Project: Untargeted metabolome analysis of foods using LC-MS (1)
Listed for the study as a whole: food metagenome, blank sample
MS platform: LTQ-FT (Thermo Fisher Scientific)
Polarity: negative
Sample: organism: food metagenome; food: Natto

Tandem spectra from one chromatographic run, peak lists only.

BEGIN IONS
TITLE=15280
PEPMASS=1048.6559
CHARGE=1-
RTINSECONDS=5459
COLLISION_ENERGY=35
452.474 65
706.517 161
776.461 46
794.458 67
808.559 103
826.546 73
1012.623 121
1030.601 999
END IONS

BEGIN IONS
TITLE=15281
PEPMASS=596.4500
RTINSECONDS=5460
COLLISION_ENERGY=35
223.068 322
241.024 530
242.013 32
279.225 322
280.336 58
299.313 889
300.359 101
315.060 999
316.060 110
333.165 124
415.268 37
577.527 146
578.402 60
END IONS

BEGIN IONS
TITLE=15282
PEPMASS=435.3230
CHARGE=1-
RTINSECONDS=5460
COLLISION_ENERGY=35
131.002 105
173.023 999
375.332 84
391.417 344
417.372 87
END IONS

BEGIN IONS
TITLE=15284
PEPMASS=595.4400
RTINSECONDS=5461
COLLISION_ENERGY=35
223.079 236
240.984 432
279.228 309
299.316 999
315.087 683
333.172 93
577.497 294
END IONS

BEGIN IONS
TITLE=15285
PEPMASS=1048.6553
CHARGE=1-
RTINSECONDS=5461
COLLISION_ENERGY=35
339.292 37
452.392 63
706.511 176
776.471 33
794.524 62
808.531 84
826.460 36
1012.693 127
1030.579 999
END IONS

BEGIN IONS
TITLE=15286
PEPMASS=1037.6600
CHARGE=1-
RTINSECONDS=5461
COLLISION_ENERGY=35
339.206 51
452.381 65
453.510 51
694.560 167
695.566 111
794.571 32
1000.569 95
1001.708 146
1018.649 889
1019.629 999
END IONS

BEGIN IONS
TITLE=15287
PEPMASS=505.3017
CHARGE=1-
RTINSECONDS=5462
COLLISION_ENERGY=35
231.033 50
249.077 424
255.265 999
267.145 128
279.270 701
280.344 202
487.419 221
END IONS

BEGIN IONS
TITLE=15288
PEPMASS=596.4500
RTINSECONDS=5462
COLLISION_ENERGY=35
223.039 301
241.025 618
242.118 32
259.063 33
279.288 332
299.290 546
300.350 49
315.073 999
316.036 90
333.109 105
577.592 109
578.564 33
END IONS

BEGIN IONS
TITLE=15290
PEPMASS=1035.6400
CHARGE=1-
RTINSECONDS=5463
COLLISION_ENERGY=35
339.321 48
452.431 65
692.540 187
693.676 99
776.524 43
794.555 67
795.650 35
998.646 120
999.672 95
1016.625 999
1017.583 654
END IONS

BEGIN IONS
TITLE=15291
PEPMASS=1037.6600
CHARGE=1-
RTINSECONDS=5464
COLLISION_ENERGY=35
339.287 54
452.385 80
453.379 44
694.545 145
695.508 103
794.500 32
1000.621 81
1001.707 128
1018.625 932
1019.684 999
END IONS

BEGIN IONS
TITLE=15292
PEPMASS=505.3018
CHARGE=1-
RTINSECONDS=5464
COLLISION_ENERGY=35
231.011 38
249.117 406
255.266 999
267.048 124
279.290 692
280.292 139
487.296 189
END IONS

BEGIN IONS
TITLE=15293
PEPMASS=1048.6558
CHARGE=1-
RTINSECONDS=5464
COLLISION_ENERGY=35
339.316 45
452.397 85
706.544 209
707.575 108
776.515 38
794.568 56
808.563 41
809.554 37
873.573 33
1012.573 127
1013.632 126
1030.699 999
1031.611 874
END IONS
